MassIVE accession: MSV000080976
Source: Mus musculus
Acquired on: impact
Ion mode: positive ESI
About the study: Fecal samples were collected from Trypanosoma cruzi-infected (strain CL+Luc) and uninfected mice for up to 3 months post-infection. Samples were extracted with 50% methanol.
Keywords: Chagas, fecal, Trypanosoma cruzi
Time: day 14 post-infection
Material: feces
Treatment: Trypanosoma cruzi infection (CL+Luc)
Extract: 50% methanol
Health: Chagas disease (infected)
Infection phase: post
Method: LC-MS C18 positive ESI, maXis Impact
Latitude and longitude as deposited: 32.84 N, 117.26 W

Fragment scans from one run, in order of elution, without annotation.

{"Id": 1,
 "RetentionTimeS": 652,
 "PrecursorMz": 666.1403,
 "msms": [[447.2943,100],[505.3363,90],[621.4196,87],[563.3784,78],[389.2534,75],[409.2704,63],[438.2904,62],[467.3125,58],[117.0953,54],[380.2486,46]]}

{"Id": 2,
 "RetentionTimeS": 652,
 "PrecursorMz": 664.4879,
 "msms": [[447.2944,100],[621.4204,87],[505.3370,78],[438.2920,77],[389.2541,76],[563.3782,76],[467.3121,70],[409.2700,70],[496.3332,57],[117.0950,53]]}

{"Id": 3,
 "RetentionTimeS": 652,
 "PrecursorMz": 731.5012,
 "msms": [[731.5018,100],[447.2942,8],[475.3080,7],[679.4613,7],[505.3360,6],[504.3289,6],[446.2899,6],[117.0953,6],[467.3120,6],[621.4218,5]]}

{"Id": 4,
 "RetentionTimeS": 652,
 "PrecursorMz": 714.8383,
 "msms": [[711.8184,100],[711.4869,81],[712.1526,68],[117.0949,58],[679.4606,46],[447.2954,41],[505.3337,41],[175.1366,40],[389.2536,38],[621.4197,37]]}

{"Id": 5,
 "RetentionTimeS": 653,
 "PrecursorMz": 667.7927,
 "msms": [[667.7925,100],[447.2953,10],[621.4207,8],[505.3366,8],[563.3793,7],[467.3117,7],[389.2546,7],[438.2910,7],[409.2708,7],[380.2494,6]]}

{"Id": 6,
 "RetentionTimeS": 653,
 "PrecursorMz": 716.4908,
 "msms": [[716.4916,100],[447.2943,7],[424.2757,6],[453.2947,6],[505.3366,5],[709.4742,5],[409.2715,5],[679.4617,5],[395.2534,5],[419.2651,5]]}

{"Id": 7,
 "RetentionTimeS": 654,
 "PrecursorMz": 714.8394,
 "msms": [[711.8184,100],[117.0954,91],[711.4849,91],[424.2758,75],[175.1365,73],[505.3371,72],[447.2958,72],[621.4229,67],[563.3787,66],[482.3180,66]]}

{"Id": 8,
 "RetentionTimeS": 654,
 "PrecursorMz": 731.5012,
 "msms": [[731.5013,100],[475.3089,8],[447.2936,7],[438.2913,7],[409.2688,6],[446.2889,6],[504.3287,6],[505.3341,6],[417.2679,6],[467.3131,6]]}

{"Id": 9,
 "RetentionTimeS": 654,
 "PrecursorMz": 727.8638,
 "msms": [[117.0955,100],[447.2959,95],[725.4894,91],[475.3102,84],[679.4624,84],[563.3785,81],[726.1591,77],[417.2675,76],[446.2888,76],[504.3310,76]]}

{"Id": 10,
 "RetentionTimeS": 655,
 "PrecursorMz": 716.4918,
 "msms": [[716.4921,100],[453.2963,6],[482.3172,5],[679.4626,5],[117.0952,5],[511.3395,5],[447.2968,5],[563.3796,5],[505.3365,5],[709.4750,5]]}

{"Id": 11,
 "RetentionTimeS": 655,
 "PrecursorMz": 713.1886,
 "msms": [[117.0952,100],[447.2956,96],[709.4728,93],[679.4633,84],[453.2959,80],[505.3380,77],[175.1370,77],[711.4871,74],[409.2703,72],[621.4221,70]]}

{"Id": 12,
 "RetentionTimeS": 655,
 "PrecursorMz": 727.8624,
 "msms": [[725.4903,100],[117.0960,96],[725.8244,95],[621.4223,94],[447.2947,92],[679.4642,89],[726.1594,89],[505.3369,84],[563.3784,84],[446.2890,83]]}

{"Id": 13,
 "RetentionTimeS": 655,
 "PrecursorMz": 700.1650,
 "msms": [[697.1447,100],[696.8091,68],[697.4779,60],[697.8139,31],[117.0944,19],[682.4703,18],[447.2969,18],[175.1377,16],[698.1490,13],[563.3789,13]]}

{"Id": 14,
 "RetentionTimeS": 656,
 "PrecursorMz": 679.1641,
 "msms": [[677.4122,100],[447.2929,96],[438.2913,96],[117.0951,93],[505.3383,91],[409.2725,91],[621.4207,89],[389.2544,83],[677.4568,81],[665.4462,79]]}

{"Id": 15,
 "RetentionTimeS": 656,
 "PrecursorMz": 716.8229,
 "msms": [[716.8235,100],[424.2747,8],[447.2935,8],[453.2952,8],[482.3139,7],[621.4175,7],[679.4597,6],[505.3339,6],[709.4715,6],[409.2687,6]]}

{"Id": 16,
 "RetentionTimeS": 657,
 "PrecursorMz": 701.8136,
 "msms": [[701.8136,100],[447.2930,7],[117.0945,7],[438.2906,7],[682.4631,6],[621.4179,6],[460.3024,6],[563.3770,5],[496.3324,5],[679.4587,5]]}

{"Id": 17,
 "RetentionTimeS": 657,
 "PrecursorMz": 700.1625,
 "msms": [[697.1400,100],[697.4760,68],[696.8063,64],[447.2922,37],[697.8090,35],[505.3354,34],[117.0946,33],[679.4623,32],[438.2890,31],[460.3030,30]]}

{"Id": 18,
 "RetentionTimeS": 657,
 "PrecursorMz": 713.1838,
 "msms": [[117.0945,100],[447.2925,87],[438.2900,86],[453.2952,79],[175.1361,75],[709.4682,73],[505.3358,72],[621.4160,71],[679.4611,70],[409.2674,69]]}

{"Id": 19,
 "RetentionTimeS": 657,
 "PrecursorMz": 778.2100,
 "msms": [[774.8543,100],[775.1914,87],[117.0941,65],[175.1369,54],[775.5249,51],[774.5193,36],[519.3380,33],[447.2943,32],[505.3351,31],[621.4171,30]]}

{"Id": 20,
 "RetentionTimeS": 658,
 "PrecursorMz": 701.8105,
 "msms": [[701.8111,100],[117.0945,7],[447.2925,6],[409.2681,6],[621.4171,6],[460.3006,6],[431.2796,5],[679.4574,5],[489.3199,5],[433.2770,5]]}

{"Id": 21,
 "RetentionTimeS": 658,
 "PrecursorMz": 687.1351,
 "msms": [[687.1364,100],[667.4533,29],[667.7882,28],[668.1231,14],[505.3343,11],[467.3072,11],[409.2677,10],[447.2931,10],[679.4575,10],[438.2867,10]]}

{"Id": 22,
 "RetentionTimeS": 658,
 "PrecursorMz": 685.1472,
 "msms": [[682.4625,100],[682.1295,76],[682.7995,58],[683.1339,27],[682.1997,15],[683.4693,12],[667.4545,10],[505.3329,10],[681.9514,9],[447.2936,9]]}

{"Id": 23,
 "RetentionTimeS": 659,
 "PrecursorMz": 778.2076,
 "msms": [[774.8553,100],[117.0937,98],[775.1890,87],[175.1369,82],[157.1245,69],[233.1771,68],[775.5229,66],[505.3316,65],[447.2903,61],[737.5008,52]]}

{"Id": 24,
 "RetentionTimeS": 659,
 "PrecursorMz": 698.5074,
 "msms": [[447.2914,100],[117.0940,90],[460.3001,84],[505.3337,84],[489.3214,82],[563.3755,81],[679.4589,81],[433.2762,79],[696.8069,78],[409.2686,76]]}

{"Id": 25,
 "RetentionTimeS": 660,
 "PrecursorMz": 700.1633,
 "msms": [[447.2944,100],[117.0948,78],[505.3378,76],[431.2824,74],[679.4609,73],[389.2551,72],[460.3038,71],[665.4468,70],[175.1372,66],[489.3232,66]]}

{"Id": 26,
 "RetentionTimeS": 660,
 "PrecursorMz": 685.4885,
 "msms": [[682.4667,100],[682.1334,59],[682.8040,59],[683.1365,27],[447.2952,21],[679.4646,19],[505.3365,18],[621.4187,17],[467.3116,16],[563.3778,16]]}

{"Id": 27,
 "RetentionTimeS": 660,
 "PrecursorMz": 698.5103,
 "msms": [[447.2945,100],[117.0947,95],[621.4200,94],[431.2823,90],[460.3032,86],[505.3380,86],[467.3120,82],[489.3247,82],[389.2531,82],[679.4622,80]]}

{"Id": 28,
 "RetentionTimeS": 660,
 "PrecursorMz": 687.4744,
 "msms": [[687.4752,100],[447.2939,17],[467.3109,16],[409.2704,14],[438.2904,14],[667.7955,14],[505.3369,13],[389.2540,13],[679.4617,13],[667.4593,12]]}

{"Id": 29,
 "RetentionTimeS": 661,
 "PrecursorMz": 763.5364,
 "msms": [[760.5161,100],[760.1833,97],[117.0954,81],[760.8533,70],[175.1370,66],[621.4194,45],[679.4612,43],[157.1252,42],[737.4993,42],[497.3211,41]]}

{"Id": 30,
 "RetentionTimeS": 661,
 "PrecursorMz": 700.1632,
 "msms": [[447.2947,100],[679.4607,95],[117.0953,94],[505.3370,89],[460.3058,87],[433.2796,85],[665.4473,81],[621.4216,77],[389.2534,76],[489.3242,75]]}

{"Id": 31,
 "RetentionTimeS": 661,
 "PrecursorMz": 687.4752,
 "msms": [[687.4751,100],[447.2947,15],[679.4617,15],[467.3124,14],[409.2701,14],[438.2912,13],[505.3360,12],[621.4197,12],[496.3331,11],[389.2533,11]]}

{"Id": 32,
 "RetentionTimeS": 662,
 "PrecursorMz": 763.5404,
 "msms": [[760.5174,100],[117.0952,92],[760.1820,79],[175.1369,74],[760.8555,52],[447.2954,51],[526.3436,49],[679.4619,48],[563.3774,45],[438.2904,44]]}

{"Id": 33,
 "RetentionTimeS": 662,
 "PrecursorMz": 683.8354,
 "msms": [[682.1347,100],[679.4605,76],[447.2955,72],[505.3375,63],[389.2536,60],[467.3125,60],[563.3779,59],[438.2917,58],[496.3334,57],[409.2710,57]]}

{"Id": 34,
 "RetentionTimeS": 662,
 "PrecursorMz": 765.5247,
 "msms": [[765.5256,100],[439.2828,7],[497.3238,7],[468.3014,7],[447.2962,6],[117.0956,6],[737.5039,6],[505.3387,6],[175.1361,5],[438.2904,5]]}

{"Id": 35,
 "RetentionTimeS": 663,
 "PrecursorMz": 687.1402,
 "msms": [[687.1407,100],[447.2952,10],[505.3363,9],[679.4622,9],[438.2909,9],[467.3110,8],[621.4205,8],[409.2697,8],[389.2532,8],[563.3777,8]]}

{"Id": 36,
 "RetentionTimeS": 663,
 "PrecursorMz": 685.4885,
 "msms": [[447.2946,100],[679.4630,97],[505.3373,88],[621.4198,85],[563.3785,75],[682.4643,74],[467.3114,71],[389.2538,70],[438.2912,66],[409.2702,61]]}

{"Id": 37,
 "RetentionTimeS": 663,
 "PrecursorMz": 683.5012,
 "msms": [[679.4623,100],[447.2961,98],[409.2705,86],[438.2907,85],[467.3116,82],[621.4200,82],[505.3361,80],[563.3782,80],[496.3337,79],[389.2541,77]]}

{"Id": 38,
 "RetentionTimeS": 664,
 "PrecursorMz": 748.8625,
 "msms": [[745.8431,100],[745.5092,73],[117.0946,59],[746.1783,56],[175.1372,43],[505.3361,43],[621.4213,37],[737.5061,36],[563.3770,32],[438.2910,31]]}

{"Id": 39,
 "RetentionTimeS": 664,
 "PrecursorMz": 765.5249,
 "msms": [[765.5253,100],[497.3256,7],[526.3439,7],[117.0946,6],[439.2820,6],[679.4625,6],[468.3018,6],[737.5051,6],[438.2919,6],[467.3139,6]]}

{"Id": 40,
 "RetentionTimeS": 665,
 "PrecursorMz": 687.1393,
 "msms": [[687.1393,100],[679.4613,10],[447.2948,9],[505.3357,8],[438.2902,8],[467.3112,8],[621.4193,8],[563.3774,7],[389.2531,7],[409.2706,7]]}

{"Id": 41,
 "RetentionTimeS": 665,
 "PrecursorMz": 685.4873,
 "msms": [[447.2948,100],[679.4606,94],[505.3367,89],[621.4199,85],[563.3767,81],[438.2911,74],[467.3119,71],[389.2540,68],[409.2699,68],[496.3315,60]]}

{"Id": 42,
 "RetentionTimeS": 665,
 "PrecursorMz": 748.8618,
 "msms": [[117.0952,100],[745.8418,99],[745.5090,81],[505.3381,80],[175.1363,76],[447.2953,75],[621.4174,73],[438.2931,71],[737.5012,70],[504.3298,69]]}

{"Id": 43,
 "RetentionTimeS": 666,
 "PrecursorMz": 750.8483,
 "msms": [[750.8484,100],[504.3291,7],[475.3092,7],[447.2940,6],[505.3364,6],[117.0950,6],[446.2872,6],[438.2919,6],[417.2666,5],[737.5023,5]]}

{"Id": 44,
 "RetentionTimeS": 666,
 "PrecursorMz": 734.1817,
 "msms": [[731.1629,100],[730.8304,74],[731.4958,67],[731.8316,30],[117.0944,28],[687.4727,26],[424.2730,25],[175.1354,24],[447.2911,23],[687.1375,23]]}

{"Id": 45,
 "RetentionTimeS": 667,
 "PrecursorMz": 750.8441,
 "msms": [[750.8448,100],[446.2855,8],[475.3057,7],[117.0948,6],[447.2915,6],[679.4557,6],[563.3752,6],[533.3456,5],[389.2512,5],[388.2435,5]]}

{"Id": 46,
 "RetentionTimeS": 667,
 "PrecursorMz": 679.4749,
 "msms": [[447.2926,100],[505.3356,90],[117.0946,80],[563.3741,74],[389.2517,73],[621.4169,71],[175.1355,62],[467.3093,51],[438.2881,47],[409.2653,47]]}

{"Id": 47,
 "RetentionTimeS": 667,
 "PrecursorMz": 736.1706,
 "msms": [[736.1693,100],[482.3162,9],[453.2929,9],[409.2693,7],[679.4590,7],[511.3330,7],[447.2912,7],[467.3109,7],[424.2708,7],[117.0941,7]]}

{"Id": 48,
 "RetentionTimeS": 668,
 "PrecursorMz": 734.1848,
 "msms": [[731.1642,100],[731.5015,71],[117.0949,66],[730.8317,61],[447.2938,54],[482.3149,51],[687.1365,48],[686.8025,48],[175.1369,45],[621.4197,43]]}

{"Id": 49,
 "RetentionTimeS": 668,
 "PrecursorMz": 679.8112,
 "msms": [[447.2943,100],[505.3350,85],[117.0952,78],[563.3788,78],[621.4183,72],[438.2897,69],[389.2528,57],[409.2702,51],[175.1361,50],[467.3131,47]]}

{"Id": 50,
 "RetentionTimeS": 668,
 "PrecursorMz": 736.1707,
 "msms": [[736.1709,100],[482.3152,8],[117.0949,8],[453.2945,8],[511.3368,8],[424.2745,7],[447.2935,7],[540.3589,6],[395.2552,6],[709.4693,6]]}

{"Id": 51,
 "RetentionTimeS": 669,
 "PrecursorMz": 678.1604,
 "msms": [[674.9517,100],[674.6996,96],[447.2947,59],[675.1989,58],[505.3354,56],[117.0950,54],[175.1364,47],[389.2532,47],[409.2692,46],[467.3109,46]]}

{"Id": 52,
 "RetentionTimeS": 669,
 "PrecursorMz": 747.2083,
 "msms": [[117.0949,100],[467.3110,98],[446.2863,94],[737.5042,85],[447.2945,81],[475.3096,79],[504.3277,78],[563.3764,78],[389.2520,74],[679.4584,73]]}

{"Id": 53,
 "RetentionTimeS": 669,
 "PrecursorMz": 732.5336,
 "msms": [[453.2967,100],[117.0945,99],[511.3366,95],[730.8334,94],[438.2896,89],[447.2950,87],[621.4187,82],[505.3359,82],[679.4596,82],[175.1365,82]]}

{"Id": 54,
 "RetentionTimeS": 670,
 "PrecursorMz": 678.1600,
 "msms": [[674.9512,100],[674.7008,95],[675.2008,63],[447.2940,56],[438.2905,52],[467.3118,50],[505.3349,48],[117.0950,46],[389.2533,43],[563.3765,42]]}

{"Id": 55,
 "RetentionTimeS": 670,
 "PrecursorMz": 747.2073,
 "msms": [[467.3121,100],[117.0946,99],[447.2937,98],[504.3274,93],[475.3074,90],[737.5032,89],[446.2864,86],[438.2920,86],[679.4599,85],[505.3350,81]]}

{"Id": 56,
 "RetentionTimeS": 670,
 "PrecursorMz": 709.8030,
 "msms": [[687.1389,100],[686.8051,98],[687.4724,62],[706.4857,36],[687.8088,33],[706.8185,27],[706.1521,20],[707.4706,19],[707.7211,18],[707.9742,14]]}

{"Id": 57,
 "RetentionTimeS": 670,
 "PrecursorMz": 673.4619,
 "msms": [[670.4521,100],[671.4473,83],[670.9498,67],[670.2026,61],[505.3364,60],[671.1981,58],[447.2914,55],[175.1364,55],[117.0949,54],[621.4170,46]]}

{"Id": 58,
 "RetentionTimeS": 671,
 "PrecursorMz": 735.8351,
 "msms": [[735.8353,100],[482.3163,6],[453.2947,6],[438.2900,5],[117.0947,5],[424.2730,5],[679.4596,5],[496.3305,5],[511.3353,4],[467.3112,4]]}

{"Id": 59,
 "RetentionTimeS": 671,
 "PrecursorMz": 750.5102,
 "msms": [[750.5106,100],[117.0952,6],[447.2945,5],[446.2884,5],[475.3064,5],[533.3476,5],[417.2661,4],[175.1366,4],[679.4589,4],[737.5033,4]]}

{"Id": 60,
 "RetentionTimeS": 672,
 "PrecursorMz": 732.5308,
 "msms": [[117.0944,100],[482.3162,81],[424.2736,81],[467.3106,79],[438.2913,74],[679.4613,72],[453.2932,71],[175.1365,70],[447.2936,68],[409.2691,68]]}

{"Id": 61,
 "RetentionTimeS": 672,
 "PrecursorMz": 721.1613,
 "msms": [[721.1594,100],[701.4794,10],[701.8129,10],[447.2952,7],[460.3042,7],[117.0948,7],[665.4420,6],[505.3361,6],[489.3217,6],[433.2768,5]]}

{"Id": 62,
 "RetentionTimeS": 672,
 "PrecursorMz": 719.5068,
 "msms": [[716.4884,100],[716.8216,79],[716.1545,78],[717.1571,41],[117.0941,25],[438.2881,22],[175.1358,20],[679.4592,19],[563.3764,19],[505.3339,18]]}

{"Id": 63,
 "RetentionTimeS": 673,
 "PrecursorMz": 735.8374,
 "msms": [[735.8378,100],[447.2956,6],[453.2956,6],[482.3161,6],[424.2758,5],[117.0953,5],[679.4595,5],[467.3102,5],[438.2916,5],[621.4194,5]]}

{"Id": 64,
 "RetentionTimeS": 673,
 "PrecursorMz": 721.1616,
 "msms": [[721.1623,100],[117.0948,7],[438.2901,6],[447.2928,6],[431.2837,5],[489.3214,5],[679.4610,5],[701.4800,5],[460.2995,5],[389.2532,5]]}

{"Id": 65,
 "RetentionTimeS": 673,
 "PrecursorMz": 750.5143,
 "msms": [[750.5137,100],[447.2934,8],[533.3521,7],[99.0850,6],[621.4156,5],[446.2880,5],[737.4998,5],[563.3743,5],[117.0946,5],[417.2670,5]]}

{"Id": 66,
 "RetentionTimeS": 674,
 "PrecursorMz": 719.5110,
 "msms": [[716.4873,100],[716.8265,58],[716.1547,45],[117.0947,38],[175.1370,36],[717.1610,33],[447.2953,31],[701.4801,28],[665.4424,27],[460.3038,26]]}

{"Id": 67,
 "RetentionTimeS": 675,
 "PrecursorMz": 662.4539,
 "msms": [[660.4398,100],[660.1901,96],[659.9380,89],[117.0954,49],[438.2920,43],[660.6921,40],[157.1253,39],[446.2866,38],[563.3724,38],[467.3172,38]]}

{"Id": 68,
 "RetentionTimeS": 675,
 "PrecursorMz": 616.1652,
 "msms": [[616.1627,100],[438.2858,8],[409.2650,7],[595.3682,6],[505.3328,6],[389.2529,6],[467.3108,5],[380.2454,5],[512.3275,5],[563.3729,5]]}

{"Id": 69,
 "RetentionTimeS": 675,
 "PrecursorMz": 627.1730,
 "msms": [[627.1703,100],[447.2865,10],[621.4135,8],[563.3694,8],[505.3318,8],[380.2475,8],[467.3109,7],[496.3303,7],[438.2953,7],[525.3513,6]]}

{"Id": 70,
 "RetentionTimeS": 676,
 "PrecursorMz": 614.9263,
 "msms": [[467.3116,100],[612.4094,94],[438.2940,68],[175.1370,65],[409.2685,65],[512.3286,54],[525.3522,54],[595.3691,53],[611.8998,52],[496.3363,52]]}

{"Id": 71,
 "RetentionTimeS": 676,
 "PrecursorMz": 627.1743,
 "msms": [[627.1711,100],[438.2939,11],[621.4184,10],[563.3729,9],[402.2601,9],[505.3293,8],[467.3134,8],[447.2936,8],[525.3538,7],[431.2877,7]]}

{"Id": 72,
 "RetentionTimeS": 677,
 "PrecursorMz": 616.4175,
 "msms": [[616.4155,100],[467.3132,17],[447.2923,10],[496.3276,9],[438.2911,9],[389.2506,9],[380.2498,8],[175.1350,8],[563.3801,8],[554.3637,8]]}

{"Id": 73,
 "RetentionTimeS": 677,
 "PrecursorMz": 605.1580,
 "msms": [[605.1577,100],[467.3077,11],[438.2921,10],[603.4060,9],[525.3495,8],[548.3587,7],[389.2551,7],[496.3319,7],[117.0936,7],[554.3790,7]]}

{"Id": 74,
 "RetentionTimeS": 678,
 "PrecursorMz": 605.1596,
 "msms": [[605.1586,100],[447.2967,11],[409.2671,10],[496.3340,9],[438.2909,8],[467.3114,8],[603.4091,8],[389.2569,8],[496.8366,6],[438.7941,5]]}

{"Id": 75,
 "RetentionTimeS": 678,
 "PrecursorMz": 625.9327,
 "msms": [[622.9301,100],[622.6778,69],[622.4212,59],[623.1721,47],[447.2904,37],[621.4130,31],[467.3115,30],[505.3325,30],[623.4184,27],[496.3333,26]]}

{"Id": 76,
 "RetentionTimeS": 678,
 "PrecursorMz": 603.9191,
 "msms": [[467.3117,100],[496.3334,100],[409.2718,96],[438.2919,93],[601.3993,92],[380.2455,91],[447.2956,84],[601.9108,82],[525.3558,69],[601.6486,67]]}

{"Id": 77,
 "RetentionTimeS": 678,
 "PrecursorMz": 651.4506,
 "msms": [[649.1860,100],[649.4337,71],[648.9336,60],[649.6863,34],[649.9327,21],[651.4427,15],[446.2874,13],[117.0950,13],[562.3712,12],[417.2707,12]]}

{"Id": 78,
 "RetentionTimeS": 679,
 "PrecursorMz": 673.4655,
 "msms": [[670.4554,100],[670.2101,82],[669.9561,72],[117.0954,62],[670.7073,59],[670.9551,50],[175.1366,45],[447.2952,43],[505.3360,38],[563.3759,35]]}

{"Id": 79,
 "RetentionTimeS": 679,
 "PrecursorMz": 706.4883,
 "msms": [[706.4895,100],[686.8065,22],[687.1417,19],[687.4715,12],[438.2918,11],[467.3120,10],[409.2713,9],[447.2958,9],[621.4192,8],[496.3338,8]]}

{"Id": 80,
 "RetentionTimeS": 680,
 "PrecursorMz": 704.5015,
 "msms": [[701.8176,100],[701.4832,80],[702.1530,70],[702.4854,31],[687.1417,15],[686.8086,13],[438.2927,13],[702.8210,13],[679.4623,12],[621.4228,11]]}

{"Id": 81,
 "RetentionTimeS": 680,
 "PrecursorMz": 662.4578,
 "msms": [[660.1939,100],[659.9423,73],[660.4449,56],[117.0958,50],[467.3200,45],[175.1368,39],[447.2883,35],[505.3326,33],[659.2043,31],[115.0804,30]]}

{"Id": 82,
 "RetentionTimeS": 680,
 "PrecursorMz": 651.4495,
 "msms": [[649.1863,100],[649.4365,77],[648.9357,51],[117.0963,28],[649.6886,25],[648.4463,24],[417.2710,24],[175.1377,20],[548.3599,19],[512.3327,17]]}

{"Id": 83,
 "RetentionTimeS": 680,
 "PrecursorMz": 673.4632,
 "msms": [[670.4585,100],[670.2104,84],[669.9529,54],[670.7113,48],[670.9555,41],[447.2979,30],[117.0955,27],[652.9421,26],[505.3390,21],[99.0852,21]]}

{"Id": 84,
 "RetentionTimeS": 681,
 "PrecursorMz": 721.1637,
 "msms": [[721.1641,100],[438.2921,5],[460.3034,5],[431.2829,5],[679.4603,4],[117.0949,4],[447.2958,4],[433.2801,4],[489.3252,4],[467.3126,4]]}

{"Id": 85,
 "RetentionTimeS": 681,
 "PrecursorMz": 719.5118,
 "msms": [[117.0951,100],[438.2922,87],[431.2821,87],[433.2792,84],[679.4627,83],[175.1365,83],[621.4199,82],[467.3121,82],[447.2946,82],[505.3374,79]]}

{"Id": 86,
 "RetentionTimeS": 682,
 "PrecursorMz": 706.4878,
 "msms": [[706.4886,100],[438.2921,10],[447.2955,9],[409.2692,9],[679.4632,9],[467.3127,8],[505.3365,8],[496.3321,8],[621.4199,8],[687.1418,7]]}

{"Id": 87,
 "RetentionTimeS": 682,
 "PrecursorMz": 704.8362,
 "msms": [[701.8169,100],[701.4816,70],[702.1513,68],[679.4619,53],[447.2945,48],[621.4200,43],[505.3374,41],[438.2915,39],[467.3123,37],[702.4852,36]]}

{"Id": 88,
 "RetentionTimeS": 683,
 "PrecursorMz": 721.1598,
 "msms": [[721.1602,100],[431.2815,6],[460.3026,6],[679.4576,6],[438.2886,5],[409.2687,5],[117.0944,5],[467.3093,5],[447.2933,5],[489.3221,5]]}

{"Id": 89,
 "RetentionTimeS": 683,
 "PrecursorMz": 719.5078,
 "msms": [[447.2931,100],[679.4576,88],[117.0947,83],[505.3337,78],[438.2887,77],[489.3206,71],[433.2773,71],[175.1364,70],[431.2798,67],[460.3019,67]]}

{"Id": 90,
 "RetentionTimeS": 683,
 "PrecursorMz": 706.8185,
 "msms": [[706.8185,100],[467.3094,14],[438.2888,14],[447.2925,14],[679.4579,14],[505.3349,12],[409.2682,12],[496.3294,12],[621.4168,11],[380.2473,10]]}

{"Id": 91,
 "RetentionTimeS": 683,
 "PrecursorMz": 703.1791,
 "msms": [[701.4767,100],[447.2936,93],[438.2891,93],[467.3107,89],[409.2686,85],[679.4590,83],[505.3342,80],[496.3293,80],[621.4173,77],[389.2527,75]]}

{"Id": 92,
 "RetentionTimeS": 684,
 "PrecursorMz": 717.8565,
 "msms": [[460.3008,100],[431.2798,99],[438.2896,96],[117.0945,91],[447.2942,86],[679.4607,82],[402.2625,81],[409.2675,77],[489.3234,75],[505.3345,72]]}

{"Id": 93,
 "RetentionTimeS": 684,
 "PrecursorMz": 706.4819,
 "msms": [[706.4827,100],[447.2925,8],[438.2870,8],[679.4575,8],[467.3090,8],[496.3286,7],[409.2673,7],[505.3329,7],[621.4156,6],[389.2511,6]]}

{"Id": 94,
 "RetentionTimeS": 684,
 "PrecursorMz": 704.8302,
 "msms": [[679.4583,100],[447.2922,95],[467.3086,90],[505.3327,87],[621.4172,87],[701.8117,86],[438.2887,84],[496.3297,82],[389.2505,81],[409.2677,75]]}

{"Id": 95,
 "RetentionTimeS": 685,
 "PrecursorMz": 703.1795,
 "msms": [[447.2921,100],[438.2888,93],[409.2671,90],[496.3292,89],[467.3084,83],[679.4578,82],[505.3333,76],[563.3740,74],[389.2511,73],[621.4153,71]]}

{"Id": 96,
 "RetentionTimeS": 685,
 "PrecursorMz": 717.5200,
 "msms": [[447.2930,100],[438.2882,93],[467.3101,80],[117.0941,79],[433.2765,77],[489.3210,77],[402.2611,74],[431.2801,72],[621.4153,71],[665.4424,70]]}

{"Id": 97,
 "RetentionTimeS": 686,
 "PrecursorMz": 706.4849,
 "msms": [[706.4854,100],[467.3109,7],[438.2895,7],[679.4598,7],[496.3306,7],[447.2936,6],[409.2685,6],[621.4174,5],[505.3351,5],[389.2522,5]]}

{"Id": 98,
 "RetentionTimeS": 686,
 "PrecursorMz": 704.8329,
 "msms": [[679.4600,100],[447.2935,98],[438.2884,87],[467.3103,84],[621.4174,81],[505.3344,78],[409.2684,77],[563.3762,76],[496.3315,74],[389.2524,74]]}

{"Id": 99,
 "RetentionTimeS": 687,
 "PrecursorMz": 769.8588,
 "msms": [[769.8594,100],[117.0943,4],[438.2899,4],[467.3115,4],[446.2881,4],[447.2942,4],[679.4592,3],[753.4958,3],[533.3514,3],[99.0841,3]]}

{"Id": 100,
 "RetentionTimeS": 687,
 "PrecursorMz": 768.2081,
 "msms": [[765.1882,100],[765.5211,95],[764.8521,94],[737.5033,79],[117.0956,72],[475.3073,71],[446.2895,67],[563.3765,64],[504.3303,63],[621.4212,60]]}
